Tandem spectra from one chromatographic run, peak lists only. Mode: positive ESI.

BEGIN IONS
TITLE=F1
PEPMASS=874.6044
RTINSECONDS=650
157.1232 57
175.1313 44
186.1212 24
197.1187 18
206.1398 33
215.1426 28
233.1801 34
234.1757 38
273.1829 23
291.2143 31
302.2018 24
322.2217 18
331.2200 52
349.2536 25
365.1378 18
389.2494 39
429.2785 25
447.2962 32
487.3214 16
503.3210 22
505.3471 31
541.4164 18
561.3528 18
563.3801 20
679.4565 22
680.4604 22
737.5020 31
738.5089 18
795.5523 38
796.5521 21
871.1277 31
871.6266 73
872.1277 38
872.5857 21
872.6331 57
874.6039 100
END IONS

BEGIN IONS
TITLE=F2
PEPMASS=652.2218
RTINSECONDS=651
121.1007 3
137.1042 2
227.1313 3
300.2880 2
303.1933 2
329.2200 2
337.1041 100
338.1071 19
339.1219 4
343.2261 3
365.1357 2
369.2419 6
371.2527 2
411.3662 3
411.4109 2
429.3282 2
649.4684 2
650.4762 2
END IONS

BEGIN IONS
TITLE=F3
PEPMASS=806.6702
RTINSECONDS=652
89.0611 9
118.0949 9
133.1054 9
138.0980 8
167.1431 8
179.1363 7
189.1347 7
197.1514 8
211.1308 11
217.1671 10
251.1274 14
251.1591 12
279.2259 11
281.2318 8
290.2585 8
307.2603 100
308.2639 12
309.2743 14
323.2578 16
325.2714 7
332.2805 9
351.2943 10
365.1268 14
378.3241 7
408.3644 9
451.3217 9
528.1738 8
547.4033 8
586.4070 9
738.5479 11
752.2642 7
767.6151 8
803.5259 12
804.5954 7
804.7333 13
806.6674 9
END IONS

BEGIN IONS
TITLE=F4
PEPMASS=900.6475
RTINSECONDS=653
99.0795 24
101.0940 15
117.0930 29
157.1206 19
159.1369 25
175.1344 53
233.1742 47
244.1642 22
251.1796 21
273.1854 45
291.2140 25
302.2030 20
331.2389 16
349.2563 23
360.2470 19
407.3013 21
447.2845 17
448.3039 13
465.3332 13
505.3274 16
563.3840 16
616.4664 14
621.4111 16
622.4222 27
737.4958 14
738.5059 13
764.5568 28
795.5471 17
889.1483 16
896.6550 13
897.5994 17
897.6729 35
898.1735 34
898.6709 21
899.1392 31
900.6503 100
END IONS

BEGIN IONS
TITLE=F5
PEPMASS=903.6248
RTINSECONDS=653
117.0917 15
157.1168 14
159.1406 15
186.1228 15
215.1478 24
233.1762 21
235.1600 14
273.1867 22
302.2059 23
331.2246 22
349.2529 9
389.2565 14
429.2721 10
447.2955 26
505.3401 22
559.5162 12
563.3651 15
621.4163 42
679.4528 10
680.4525 10
737.5075 14
738.4929 14
764.5647 26
765.5684 27
795.5383 18
853.5871 10
892.1307 11
899.6794 15
900.1464 57
900.6420 65
900.7416 16
901.0670 9
901.1411 38
901.6086 54
901.7435 18
903.6240 100
END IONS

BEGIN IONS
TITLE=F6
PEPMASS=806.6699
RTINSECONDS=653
133.0871 14
135.1141 8
141.0931 10
149.1362 10
184.2033 8
193.1201 10
205.1884 9
215.1763 10
231.0834 9
249.1677 10
251.1469 10
262.2201 8
279.2274 14
289.2568 8
290.2143 10
291.2657 10
307.2599 100
308.2655 43
309.2831 9
323.1862 10
323.2578 15
335.2160 8
365.1483 9
385.2616 8
395.3667 13
441.3687 9
477.3679 9
513.3635 9
547.3983 8
563.4197 8
603.4576 9
654.4891 10
701.4783 11
804.5827 10
804.8198 8
806.6758 18
END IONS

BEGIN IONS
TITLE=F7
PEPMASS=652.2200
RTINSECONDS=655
227.1963 2
337.1039 100
338.1062 24
339.1023 2
650.5723 3
END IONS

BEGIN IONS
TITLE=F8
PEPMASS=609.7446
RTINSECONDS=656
97.0664 7
115.0751 11
117.0900 20
118.0909 9
157.1205 12
159.1373 7
175.1294 17
233.1735 16
279.1982 7
313.1939 10
314.1961 8
322.1974 11
329.2489 8
338.1041 9
380.2728 7
389.2513 28
390.2467 10
408.7584 12
409.2647 26
410.2623 6
438.2879 9
438.7885 11
445.2738 8
447.2936 13
448.2976 8
467.3029 9
496.8264 10
503.3204 8
505.3392 17
525.3572 11
525.8455 9
563.3851 12
606.4532 9
607.4767 12
607.5194 9
609.7430 100
END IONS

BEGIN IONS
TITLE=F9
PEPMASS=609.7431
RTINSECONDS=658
115.0736 23
117.0894 24
166.1300 15
175.1338 41
186.1224 18
197.1118 16
215.1455 27
233.1746 35
244.1658 15
273.1843 17
313.2029 15
331.2042 20
389.2455 63
390.2502 25
438.2968 14
445.2816 16
447.2897 98
466.2980 16
467.3081 29
468.3152 23
496.3319 25
503.3191 22
505.3275 43
506.3290 19
507.3501 19
554.8721 18
563.3773 36
564.3867 21
607.4475 15
607.5240 22
609.7438 100
END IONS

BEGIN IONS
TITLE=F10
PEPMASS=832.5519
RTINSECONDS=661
113.0592 10
117.0893 6
127.0732 5
135.1160 6
163.9271 7
175.1349 5
277.2229 6
298.1765 6
307.2712 6
309.2770 10
311.2936 5
333.1990 6
369.3087 5
394.9731 6
411.3676 7
435.2334 6
443.3156 6
505.3643 5
515.3679 5
525.4119 6
529.3710 6
535.3491 6
547.4146 9
634.5836 7
652.5898 14
696.4905 6
737.4921 7
764.5605 100
765.5665 75
766.5645 22
786.5536 7
798.6623 5
828.6086 10
829.6530 15
830.5478 6
830.6047 11
END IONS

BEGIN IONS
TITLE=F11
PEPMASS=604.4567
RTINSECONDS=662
117.0894 61
157.1200 48
161.1353 17
175.1326 71
186.1234 17
206.1428 25
215.1406 16
215.1631 22
233.1724 45
234.1780 16
243.2121 23
260.2396 18
283.2654 17
291.2137 17
313.1947 28
319.1897 63
320.1880 20
365.1350 41
380.2383 24
387.2337 25
389.2546 52
400.2633 16
429.2874 22
438.2862 16
445.2776 16
447.2926 100
448.2979 17
467.3105 28
483.3504 16
505.3251 50
506.3368 17
561.3582 26
563.3758 73
601.4412 24
602.4773 23
604.4598 42
END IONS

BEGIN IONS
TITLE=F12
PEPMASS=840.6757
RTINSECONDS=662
85.0997 5
115.0765 8
117.0921 8
128.1493 5
133.0861 5
213.0525 5
227.1999 100
228.2048 21
231.1818 5
233.1785 8
243.1665 5
255.1605 5
283.2565 6
331.2321 4
337.0990 6
361.2355 5
380.2650 6
402.9909 5
409.2593 6
476.3644 5
506.4060 9
523.3683 5
531.4116 11
563.3701 6
580.4524 5
597.5757 5
599.4270 5
603.4293 6
627.4509 4
652.4877 5
772.5432 5
795.5439 6
837.6396 7
838.5832 9
838.6486 7
840.6700 16
END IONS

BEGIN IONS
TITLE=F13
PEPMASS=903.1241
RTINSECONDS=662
99.0801 10
115.0748 10
117.0918 14
157.1031 7
157.1212 8
175.1328 16
186.1237 32
206.1384 8
215.1443 20
233.1746 10
235.1583 7
244.1653 19
273.1855 24
291.2180 6
302.2074 18
331.2256 10
331.7284 8
360.2473 7
389.2514 9
447.2911 15
505.3345 11
563.3756 13
621.4188 15
622.4164 7
679.4641 13
680.4660 9
737.4996 14
764.5602 7
795.5468 11
796.5417 6
853.5833 6
899.6428 6
900.1434 43
900.6460 50
901.1491 33
903.1243 100
END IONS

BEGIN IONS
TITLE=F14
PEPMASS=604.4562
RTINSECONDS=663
115.0744 32
117.0922 74
118.0950 18
157.1221 20
175.1337 100
186.1217 30
215.1361 24
227.1983 19
233.1733 53
234.1764 17
283.2667 21
291.1846 22
291.2148 26
297.2737 23
313.2009 20
319.1861 69
320.1996 18
331.2331 17
371.2344 17
380.2419 20
387.2366 24
389.2509 37
409.2727 28
429.2815 32
438.2881 51
447.2897 97
448.2889 24
467.3112 36
505.3354 86
506.3377 20
545.3615 19
561.3575 20
563.3688 94
583.8962 17
602.5112 25
604.4610 39
END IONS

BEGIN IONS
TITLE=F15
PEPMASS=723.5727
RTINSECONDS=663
105.0731 4
122.1011 5
138.0991 5
139.0707 6
149.0246 4
157.1210 4
158.9648 7
175.1545 4
193.1163 4
197.1113 5
233.1882 6
262.2592 7
263.1704 5
281.2484 6
297.2252 9
301.1833 4
308.2654 14
341.2082 4
377.3434 4
381.2725 5
395.2576 6
397.3750 5
409.1862 5
414.3225 4
426.3775 4
481.3780 4
552.4896 4
583.8921 5
597.4365 5
643.4397 5
658.4429 5
720.5231 5
721.4447 5
721.5406 16
721.5769 20
723.5718 100
END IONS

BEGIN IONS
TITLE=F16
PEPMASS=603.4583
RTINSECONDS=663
115.0740 6
117.0883 14
146.1091 6
175.1386 6
227.1955 6
233.1730 16
283.2576 6
297.2438 8
307.1880 6
317.1754 15
318.1743 12
319.1870 100
320.1882 32
321.1937 6
330.1935 5
331.2057 9
345.1995 6
350.2100 6
365.1387 13
371.2468 10
387.2315 8
389.2482 17
390.2494 5
409.2766 6
409.7632 8
443.3557 11
444.3559 6
447.3013 15
467.3023 13
505.3304 13
505.4701 5
506.3438 6
563.3818 18
564.3870 6
601.4455 8
603.4667 9
END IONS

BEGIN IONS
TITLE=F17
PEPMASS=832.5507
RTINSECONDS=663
109.0262 6
133.0816 5
151.0353 5
157.0990 6
184.0706 11
196.1758 5
225.1553 6
226.9559 5
230.1423 6
233.1752 6
235.0968 7
243.9382 6
337.1009 35
359.2108 5
365.1354 10
419.2124 7
519.3915 5
549.4299 13
593.3616 5
602.5150 5
634.5791 8
635.5828 6
652.5822 13
653.5824 6
664.5246 7
667.5590 5
686.4631 6
762.6262 5
764.5686 100
765.5640 49
766.5685 14
817.7238 6
828.5807 7
829.5878 6
829.6566 10
830.6646 8
END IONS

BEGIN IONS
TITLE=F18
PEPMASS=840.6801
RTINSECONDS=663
99.1198 8
117.0903 20
127.1503 6
133.0984 7
135.1142 15
154.0929 7
162.0995 7
175.1340 9
185.1206 8
219.1174 7
227.2005 100
228.2024 17
291.1631 8
302.2180 9
311.2943 7
337.2951 8
338.1163 7
379.2439 9
398.2730 10
447.2962 15
454.3054 7
455.2644 7
467.3069 8
496.8593 9
563.3727 11
610.4404 6
621.4213 12
679.4564 8
737.5009 9
783.8732 6
835.5687 8
836.6224 7
837.5955 10
837.6548 9
838.6082 22
840.6707 42
END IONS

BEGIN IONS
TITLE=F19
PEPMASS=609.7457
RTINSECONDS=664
117.0922 34
157.1206 10
175.1321 32
186.1224 21
215.1396 7
233.1740 29
244.1642 12
255.1526 8
273.1765 10
313.2004 15
329.2448 8
331.2096 20
337.1076 8
342.2157 10
351.2223 7
371.2395 19
380.2495 9
389.2497 36
400.2631 8
409.2625 8
409.7648 9
429.2837 7
438.2812 7
447.2920 37
448.2937 18
467.3078 13
487.3217 8
496.3233 14
496.8288 14
503.3206 9
505.3322 43
563.3829 31
564.3897 13
607.4758 9
607.5283 18
609.7447 100
END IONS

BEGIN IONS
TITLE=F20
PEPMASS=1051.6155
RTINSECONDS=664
226.9525 3
263.2316 3
275.1237 4
284.9008 3
309.1547 3
321.8701 2
327.1356 3
395.3087 3
450.2452 2
453.0420 4
454.0317 5
472.0471 2
497.2047 4
566.1533 6
584.1587 5
639.2453 3
640.2128 3
640.2511 4
641.2206 2
653.3636 3
654.3356 3
667.2786 3
679.4864 2
721.3356 3
771.3725 5
826.4239 4
843.3400 3
881.5204 2
882.4845 4
900.4963 3
909.5209 2
956.5724 2
1031.6367 3
1047.5767 2
1049.5945 33
1051.6196 100
END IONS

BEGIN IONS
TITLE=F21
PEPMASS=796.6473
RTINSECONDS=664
86.1050 3
95.0865 4
107.0864 4
117.0890 4
134.0913 4
151.1474 4
173.1196 4
200.1002 5
218.2056 4
221.1389 5
227.1990 100
228.2057 11
228.9534 4
256.9529 3
259.0912 3
280.2635 4
290.9333 3
305.2989 3
365.1357 5
377.4542 4
414.3579 4
415.2618 4
441.2532 4
455.3186 4
481.3595 4
482.4066 3
515.4257 5
572.3774 4
626.4772 4
634.4453 4
658.4781 3
705.4996 3
792.5771 5
793.5917 11
794.6008 13
796.6394 19
END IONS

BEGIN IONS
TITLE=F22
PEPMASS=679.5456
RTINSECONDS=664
199.1377 2
221.1336 2
243.0963 6
288.9308 2
337.1041 40
338.1088 9
365.1345 100
366.1396 33
367.1413 3
393.3393 2
427.3078 3
609.4862 2
677.4528 3
677.5101 4
679.5487 35
END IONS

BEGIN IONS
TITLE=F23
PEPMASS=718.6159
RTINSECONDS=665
90.9751 5
99.0456 5
109.0999 6
110.1157 6
147.1132 7
177.1271 7
179.1418 5
185.1292 5
189.1604 5
195.0982 5
203.1789 5
226.9477 5
245.2188 8
248.2399 5
261.1385 6
267.1656 5
277.2131 5
279.2325 7
307.2623 100
308.2668 13
309.2734 7
310.2731 6
319.1999 5
323.2527 19
324.2820 5
350.2078 6
372.3311 6
422.3564 5
423.3589 5
435.2802 6
438.2826 6
497.3802 5
560.4628 4
577.3734 5
659.6470 4
700.6631 5
END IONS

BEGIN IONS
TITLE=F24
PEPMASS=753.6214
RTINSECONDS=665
83.0838 8
97.0696 9
127.1469 10
133.0826 8
133.1032 7
151.1449 9
164.0024 10
195.0017 8
211.1570 7
227.1288 13
227.2008 100
228.2008 12
235.1677 10
243.1659 11
287.1938 8
289.1429 9
294.2910 7
309.2415 10
311.2848 18
360.0914 7
392.1954 8
411.3849 11
423.3536 7
437.3488 7
483.3707 13
573.5029 7
594.3967 8
619.5290 9
623.3153 7
685.4689 10
750.5720 11
751.4963 9
751.5507 12
751.5768 12
751.6362 13
753.6180 38
END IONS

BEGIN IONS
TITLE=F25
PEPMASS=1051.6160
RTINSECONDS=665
135.0821 3
137.1018 3
195.1397 3
212.1491 3
213.0913 4
299.9820 3
303.1977 3
335.1777 4
415.0544 3
453.0191 3
454.0329 3
455.0334 7
461.3880 3
472.0457 3
527.1089 4
529.1071 3
543.3390 4
573.4175 4
592.9069 3
608.4983 4
639.2200 3
640.2296 3
668.0192 3
695.3022 4
723.4990 3
768.5380 3
769.3781 3
769.5121 3
799.3413 3
826.4114 3
881.5279 2
902.6104 3
1002.5826 3
1048.6488 3
1049.6027 37
1051.6202 100
END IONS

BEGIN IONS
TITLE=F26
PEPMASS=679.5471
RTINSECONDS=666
99.0875 2
119.0832 2
150.1370 2
175.1332 2
204.1501 2
251.1941 2
252.8917 2
265.0957 3
267.1237 3
303.3036 2
337.1029 54
338.1049 11
354.3595 2
365.1345 100
366.1379 26
367.1329 3
392.2416 2
398.1980 2
400.3124 2
454.9864 3
526.3816 2
676.4620 4
676.5350 5
677.4522 4
677.5315 6
679.5505 47
END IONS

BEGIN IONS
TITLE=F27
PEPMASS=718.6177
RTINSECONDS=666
105.0723 5
109.1024 13
120.9690 5
121.0675 7
133.0851 9
159.1172 4
177.1133 8
185.1110 6
203.1859 5
239.1470 9
259.1259 5
293.1717 6
301.1892 12
307.2613 100
308.2707 13
309.2689 9
310.2795 6
311.2937 10
321.2309 7
323.2494 19
324.2599 6
353.3087 8
379.2623 5
457.3358 5
497.2793 8
539.5242 5
581.4814 7
583.3911 5
605.3661 5
650.4921 4
653.4766 5
688.0125 5
701.5839 5
715.5281 5
716.5523 8
716.6089 5
END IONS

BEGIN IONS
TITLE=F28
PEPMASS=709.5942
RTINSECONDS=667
109.0983 4
119.0828 4
121.1052 6
159.1248 3
175.1490 5
179.1289 4
195.1169 4
195.1761 3
201.1282 4
213.1244 4
227.2012 51
228.2116 11
233.1918 4
243.1025 3
267.1495 5
283.2550 3
300.2901 4
311.2932 5
337.0968 4
340.1562 3
363.1779 4
365.1352 100
366.1376 19
370.2371 4
397.3055 5
435.3200 4
453.2919 5
455.2722 5
576.4174 4
577.4915 4
641.4482 5
644.5299 4
673.9814 4
707.5204 5
707.5681 8
709.5895 62
END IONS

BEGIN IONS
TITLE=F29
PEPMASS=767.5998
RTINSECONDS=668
99.0406 5
105.0307 5
130.0745 6
147.1005 7
175.1461 6
203.1210 7
207.9897 5
226.9465 8
260.2341 16
261.2523 7
268.0936 6
301.1749 5
307.2693 9
308.2661 10
308.7439 7
319.0951 8
325.1751 5
335.7664 6
336.2939 5
337.1022 5
337.2666 7
350.3045 5
391.2834 5
396.3587 7
403.3258 5
407.3747 5
459.3574 6
481.3681 6
524.3303 5
585.5182 8
613.5200 5
750.5876 6
764.5596 74
765.5740 64
765.6624 10
767.6004 100
END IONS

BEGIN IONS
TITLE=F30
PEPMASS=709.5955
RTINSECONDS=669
128.0789 4
131.0841 4
133.0823 5
135.1204 4
161.1288 6
175.1321 5
179.0692 5
183.0990 6
193.2080 4
215.1708 6
219.1687 5
221.1454 6
227.2002 30
228.2049 12
277.2117 4
292.2250 4
312.2978 11
365.1357 100
365.2024 5
366.1379 36
367.1508 4
413.2790 5
417.3274 4
427.2891 5
453.2938 5
467.3384 5
497.3277 4
506.3633 5
533.3109 5
547.5251 5
551.4083 5
573.3551 5
645.4233 5
670.4542 4
707.5159 6
709.5937 61
END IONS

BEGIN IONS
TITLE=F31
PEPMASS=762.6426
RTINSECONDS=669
111.0798 6
151.1093 11
173.0929 6
188.1483 6
193.1601 7
200.1198 9
200.1477 11
207.1420 8
231.0668 6
241.2117 6
267.1596 6
274.1147 9
275.2187 6
294.9359 7
307.2631 100
308.2659 15
309.2707 13
311.9250 8
318.2132 6
319.1974 8
323.2561 66
366.3430 7
367.3521 14
389.2663 6
395.3236 12
445.2348 6
481.3550 9
511.3224 8
547.3994 6
613.4728 7
696.4901 6
759.4965 8
759.6007 16
760.4629 6
760.5687 16
760.6202 10
END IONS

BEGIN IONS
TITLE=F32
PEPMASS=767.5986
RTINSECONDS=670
101.0563 6
133.1014 7
147.1143 9
159.1133 11
175.1314 7
177.1114 6
185.1288 6
187.1110 8
191.1070 8
233.0197 7
235.2524 6
246.2294 6
255.1573 6
261.2391 6
265.1190 8
272.2679 6
274.2155 7
307.2538 9
310.2805 8
315.2297 6
319.1891 8
385.2321 9
397.4102 7
422.2845 7
423.3652 6
438.3036 6
454.3373 6
481.3577 10
489.3452 7
502.9526 6
507.3948 6
576.4730 6
764.5582 44
765.5770 47
765.6526 11
767.5969 100
END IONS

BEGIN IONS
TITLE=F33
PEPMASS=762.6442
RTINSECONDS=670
149.0991 7
164.9979 6
167.1066 6
175.1464 8
180.1859 7
184.0763 13
187.1467 7
213.0159 7
229.2063 7
233.2167 6
246.2328 9
307.2622 100
308.2663 10
309.2755 8
316.2854 7
317.2187 6
321.2051 6
323.2583 28
324.2588 10
349.2626 6
360.7151 8
367.2956 7
386.7120 7
413.3656 13
419.2792 6
437.3191 7
463.3399 6
465.3720 9
482.3647 8
507.4424 9
525.3460 7
671.5161 6
716.5895 6
759.5954 23
760.5774 18
762.6534 15
END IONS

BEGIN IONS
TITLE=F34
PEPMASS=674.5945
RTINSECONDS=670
120.0876 6
125.0978 7
149.1338 8
151.1496 7
163.0761 6
187.1513 8
192.1572 6
211.1660 8
211.2096 6
217.1344 6
218.9053 7
221.2305 6
245.2321 11
246.2344 7
270.2848 6
280.2375 8
307.2630 100
308.2670 14
309.2743 14
310.2782 8
317.2054 7
322.2557 7
323.2591 19
329.1990 7
331.2243 6
337.1083 17
365.1339 34
386.2076 8
391.2419 15
392.2598 8
441.3180 10
569.4148 7
607.4449 7
671.4509 7
671.5225 13
672.4271 6
END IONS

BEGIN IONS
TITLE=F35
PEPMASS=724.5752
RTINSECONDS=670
133.1059 13
142.0853 14
151.1100 13
158.9587 10
177.1293 12
195.1259 11
216.9187 20
219.1242 11
233.1246 11
256.1712 16
280.1115 11
307.1709 11
308.2669 33
311.1969 10
329.2436 13
364.2566 10
381.2717 10
385.2560 11
396.3712 16
406.0894 10
409.0851 12
427.3127 12
463.1032 11
483.3955 12
612.9059 12
655.4634 10
685.4717 11
685.5473 12
705.0662 11
720.8216 15
721.4746 12
721.5585 74
721.6161 37
722.5488 38
722.6143 28
724.5774 100
END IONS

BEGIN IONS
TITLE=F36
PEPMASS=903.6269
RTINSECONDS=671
97.0654 10
99.0801 12
115.0761 11
117.0920 25
157.1223 27
158.1233 8
159.1400 13
175.1324 41
186.1221 29
215.1437 23
233.1718 17
244.1655 14
273.1853 25
302.2093 34
302.7122 10
389.2499 25
447.2953 25
505.3358 22
506.3452 9
561.3599 11
563.3829 14
564.3766 8
564.4054 9
619.3906 9
621.4150 16
679.4622 19
680.4634 9
737.5037 32
738.4922 12
795.5536 11
900.1478 38
900.6470 56
901.1604 26
901.6486 23
901.7491 15
903.6266 100
END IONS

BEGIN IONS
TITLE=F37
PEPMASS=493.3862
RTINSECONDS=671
107.0856 6
189.0094 8
231.1196 5
261.0499 11
269.1355 15
323.1782 6
349.2728 7
381.2612 100
491.3899 6
493.3808 67
END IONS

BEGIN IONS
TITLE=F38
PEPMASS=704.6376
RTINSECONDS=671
81.0698 5
91.0552 6
108.0851 6
109.1025 6
175.1478 5
184.0705 9
185.0702 5
196.1615 5
205.1247 5
225.9360 5
226.9527 11
227.2023 14
256.2664 5
266.2761 8
279.2262 5
284.2947 12
311.2468 6
311.2926 85
312.2798 9
312.2993 13
327.2087 6
331.2056 5
339.2852 7
365.1333 100
366.1457 20
418.2193 5
421.3488 5
448.2893 5
477.2777 6
505.3324 5
521.3912 5
522.5223 34
523.5274 15
540.5314 10
702.5112 5
702.5770 8
END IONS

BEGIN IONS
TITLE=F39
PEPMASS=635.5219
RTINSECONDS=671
90.9780 9
95.0859 10
143.1030 10
167.0076 7
177.1124 8
184.9799 7
203.1846 6
216.9250 9
223.2075 9
225.1052 7
232.9074 8
251.1198 8
253.0011 8
275.1993 8
277.2166 11
278.1370 9
295.1505 9
295.2016 8
306.2753 6
319.2584 7
320.1862 7
337.1046 9
351.1953 7
355.4178 7
363.9370 8
369.2462 7
389.2494 6
396.3614 7
431.3703 6
461.4132 7
577.4323 7
610.4117 7
618.4204 7
633.4742 32
633.5203 30
635.5220 100
END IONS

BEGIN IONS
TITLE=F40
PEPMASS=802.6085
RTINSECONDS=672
95.0836 25
97.0700 19
141.0895 20
149.1276 16
207.0942 17
217.1004 17
222.1944 17
232.2142 19
234.0112 22
241.1906 18
245.2298 18
268.9638 17
277.2146 17
295.1454 17
307.2611 32
323.2568 53
324.2569 40
337.1012 18
372.2505 20
401.3006 22
446.2838 18
459.3304 22
493.3883 41
498.3353 18
516.4064 17
517.3365 18
525.3449 17
529.3478 20
549.4455 29
612.3965 17
619.5812 20
620.5424 20
679.4556 17
735.5913 16
799.6169 22
802.6137 100
END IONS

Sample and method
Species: Homo sapiens
MS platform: maXis
Study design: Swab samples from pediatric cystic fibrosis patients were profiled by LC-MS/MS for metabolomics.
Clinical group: pediatric cystic fibrosis
Method: maXis LC-MS/MS
Dataset: Pediatric CF samples
Repository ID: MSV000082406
